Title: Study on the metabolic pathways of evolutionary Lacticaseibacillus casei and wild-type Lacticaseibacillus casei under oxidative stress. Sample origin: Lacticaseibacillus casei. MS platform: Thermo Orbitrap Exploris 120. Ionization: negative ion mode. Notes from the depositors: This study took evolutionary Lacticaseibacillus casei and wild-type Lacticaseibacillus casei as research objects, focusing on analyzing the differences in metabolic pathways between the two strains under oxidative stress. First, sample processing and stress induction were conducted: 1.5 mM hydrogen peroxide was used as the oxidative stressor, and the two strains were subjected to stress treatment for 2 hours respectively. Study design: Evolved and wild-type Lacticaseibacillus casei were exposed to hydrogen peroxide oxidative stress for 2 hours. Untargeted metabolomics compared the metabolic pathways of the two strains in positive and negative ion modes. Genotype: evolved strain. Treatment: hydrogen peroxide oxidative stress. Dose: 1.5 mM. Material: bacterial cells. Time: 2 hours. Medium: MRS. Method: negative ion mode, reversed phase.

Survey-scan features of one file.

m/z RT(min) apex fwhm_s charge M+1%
426.012 0.56 7.7e5 3 - -
582.879 0.56 7.7e5 1 - -
437.186 0.56 6.4e5 3 - -
598.853 0.56 6.1e5 1 - -
505.173 0.56 5.6e5 3 - -
365.056 0.56 5.4e5 2 - -
244.032 0.56 5.2e5 3 - -
279.071 0.56 5.1e5 3 - -
650.867 0.56 4.9e5 1 - -
681.130 0.56 4.4e5 1 - -
238.932 0.56 4.4e5 2 - -
573.161 0.56 4.3e5 1 - -
409.868 0.56 4.2e5 1 - -
213.086 0.57 3.5e6 3 1 9
513.042 0.57 3.5e6 3 1 12
501.010 0.57 2.2e6 2 - -
349.060 0.57 2.1e6 2 - -
417.048 0.57 2.0e6 2 - -
281.073 0.57 1.7e6 3 - -
290.037 0.57 1.4e6 3 - -
358.025 0.57 1.3e6 3 - -
511.114 0.57 1.2e6 2 - -
310.084 0.57 8.8e5 3 - -
459.100 0.57 8.2e5 3 - -
493.999 0.57 6.4e5 2 - -
579.101 0.57 6.2e5 2 - -
145.098 0.57 5.8e5 4 - -
199.070 0.57 4.7e5 2 - -
629.115 0.57 4.5e5 1 - -
663.062 0.57 4.4e5 1 - -
581.030 0.57 2.2e6 2 - -
636.984 0.57 2.1e6 2 - -
568.997 0.57 2.0e6 2 - -
704.972 0.57 1.6e6 2 1 23
584.971 0.57 1.5e6 2 - -
788.932 0.57 1.5e6 2 - -
656.886 0.57 1.5e6 2 - -
91.004 0.57 1.4e6 9 - -
649.017 0.57 1.3e6 2 - -
516.984 0.57 1.3e6 2 - -
365.034 0.57 1.3e6 2 - -
772.959 0.57 9.6e5 2 - -
808.834 0.57 9.6e5 2 - -
856.920 0.57 8.7e5 2 - -
391.113 0.57 7.4e5 3 - -
595.075 0.57 7.3e5 2 - -
840.946 0.57 7.2e5 2 - -
157.012 0.57 6.9e5 3 - -
312.019 0.57 6.0e5 2 - -
724.872 0.57 5.1e5 2 - -
747.023 0.57 4.9e5 1 - -
924.909 0.57 4.7e5 1 - -
155.066 0.57 4.2e5 4 - -
729.910 0.57 4.1e5 2 - -
588.898 0.58 3.5e6 2 - -
732.978 0.58 1.8e6 2 1 15
652.958 0.58 1.8e6 2 - -
433.022 0.58 1.7e6 2 - -
720.945 0.58 1.7e6 2 - -
800.965 0.58 1.2e6 2 - -
736.918 0.58 9.9e5 2 - -
872.894 0.58 9.8e5 2 - -
668.930 0.58 9.4e5 2 - -
527.088 0.58 8.7e5 2 - -
752.889 0.58 6.8e5 1 - -
509.973 0.58 6.6e5 3 - -
448.996 0.58 6.6e5 2 - -
661.923 0.58 6.3e5 1 - -
577.961 0.58 6.3e5 2 - -
593.935 0.58 6.1e5 2 - -
868.953 0.58 5.3e5 2 - -
645.949 0.58 5.3e5 2 - -
731.049 0.58 4.6e5 2 - -
878.913 0.58 4.5e5 1 - -
664.991 0.58 3.2e6 2 1 17
740.847 0.58 2.4e6 2 - -
824.809 0.58 2.4e6 2 - -
816.940 0.58 1.8e6 2 1 19
908.769 0.58 1.6e6 2 - -
924.744 0.58 1.5e6 2 - -
441.986 0.58 9.9e5 2 - -
804.905 0.58 9.8e5 2 - -
764.808 0.58 8.8e5 1 - -
820.876 0.58 8.6e5 1 - -
892.796 0.58 8.2e5 2 - -
714.841 0.58 7.9e5 1 - -
900.903 0.58 7.5e5 2 - -
992.731 0.58 7.5e5 1 - -
738.800 0.58 6.9e5 1 1 64
730.814 0.58 6.9e5 1 - -
858.756 0.58 6.9e5 2 - -
888.865 0.58 6.7e5 1 - -
976.758 0.58 6.6e5 1 - -
940.882 0.58 6.1e5 2 - -
810.839 0.58 5.9e5 1 - -
956.855 0.58 5.5e5 1 - -
698.938 0.58 5.5e5 1 - -
836.848 0.58 5.4e5 1 - -
600.944 0.58 5.2e5 2 - -
734.867 0.58 5.1e5 1 - -
395.980 0.58 5.0e5 2 - -
826.809 0.58 5.0e5 1 - -
696.820 0.58 4.9e5 1 - -
327.993 0.58 4.8e5 2 - -
882.763 0.58 4.6e5 1 - -
768.861 0.58 4.4e5 1 - -
778.892 0.58 4.4e5 1 - -
866.789 0.58 4.2e5 1 - -
960.784 0.58 4.2e5 1 - -
380.006 0.58 4.2e5 2 - -
652.794 0.58 3.3e6 2 - -
720.781 0.58 3.1e6 2 1 14
196.947 0.58 3.0e6 2 - -
680.965 0.58 3.0e6 2 1 15
840.782 0.58 3.0e6 2 1 20
788.769 0.58 3.0e6 1 1 24
856.756 0.58 2.7e6 1 - -
584.806 0.58 2.6e6 2 - -
748.952 0.58 2.5e6 2 1 18
696.938 0.58 2.1e6 2 - -
516.819 0.58 2.0e6 2 - -
764.927 0.58 1.9e6 2 1 21
434.855 0.58 1.2e6 2 - -
736.756 0.58 1.1e6 2 - -
654.793 0.58 9.5e5 2 - -
492.976 0.58 9.0e5 2 - -
848.890 0.58 8.9e5 1 - -
884.927 0.58 8.8e5 2 - -
586.805 0.58 8.6e5 2 - -
872.730 0.58 8.1e5 1 - -
940.717 0.58 8.0e5 1 - -
717.004 0.58 7.7e5 2 - -
722.827 0.58 7.7e5 1 - -
373.999 0.58 7.5e5 2 - -
712.913 0.58 7.5e5 2 - -
780.783 0.58 6.5e5 1 - -
282.906 0.58 6.4e5 2 - -
794.868 0.58 6.3e5 1 - -
600.781 0.58 6.2e5 2 - -
952.912 0.58 5.6e5 1 - -
968.889 0.58 5.6e5 1 - -
916.878 0.58 5.6e5 1 - -
306.011 0.58 5.4e5 2 - -
926.742 0.58 5.0e5 1 - -
238.024 0.58 4.9e5 3 - -
518.817 0.58 4.5e5 2 - -
644.925 0.58 4.5e5 1 - -
582.032 0.58 4.2e5 2 - -
477.002 0.59 3.4e6 2 1 11
131.083 0.59 3.0e6 3 - -
364.870 0.59 2.8e6 2 - -
409.015 0.59 2.4e6 2 - -
628.951 0.59 1.8e6 2 - -
832.916 0.59 1.6e6 2 - -
804.743 0.59 1.5e6 2 - -
560.964 0.59 1.4e6 2 - -
780.901 0.59 1.2e6 1 - -
610.838 0.59 1.1e6 1 - -
403.145 0.59 1.0e6 3 - -
341.027 0.59 9.4e5 2 - -
448.832 0.59 9.0e5 1 - -
366.868 0.59 5.3e5 2 - -
589.134 0.59 5.3e5 3 - -
296.883 0.59 5.2e5 1 - -
521.147 0.59 4.8e5 3 - -
630.950 0.59 4.5e5 2 - -
453.160 0.59 4.3e5 3 - -
390.901 0.59 3.2e6 1 - -
558.824 0.59 2.9e6 1 - -
506.811 0.59 2.5e6 1 - -
542.850 0.59 2.3e6 1 - -
574.798 0.59 2.1e6 1 - -
335.157 0.59 2.0e6 2 - -
438.823 0.59 2.0e6 1 - -
458.889 0.59 1.7e6 1 - -
642.786 0.59 1.7e6 1 - -
626.812 0.59 1.6e6 1 - -
300.932 0.59 1.2e6 1 - -
648.794 0.59 1.1e6 1 - -
526.876 0.59 8.6e5 1 - -
550.956 0.59 7.6e5 1 - -
602.969 0.59 7.0e5 2 - -
451.020 0.59 6.6e5 1 - -
259.064 0.59 5.1e5 2 - -
286.874 0.60 2.9e6 1 - -
377.025 0.60 1.8e6 1 - -
445.012 0.60 1.6e6 1 - -
429.038 0.60 1.5e6 1 - -
370.836 0.60 1.5e6 1 - -
307.998 0.60 1.3e6 1 - -
186.939 0.60 1.2e6 1 - -
391.959 0.60 1.2e6 1 - -
323.972 0.60 1.1e6 1 - -
534.982 0.60 1.1e6 1 - -
466.994 0.60 1.0e6 1 - -
267.021 0.60 9.3e5 1 - -
513.001 0.60 9.0e5 1 - -
564.790 0.60 8.6e5 1 - -
375.985 0.60 8.2e5 1 - -
480.829 0.60 7.0e5 1 - -
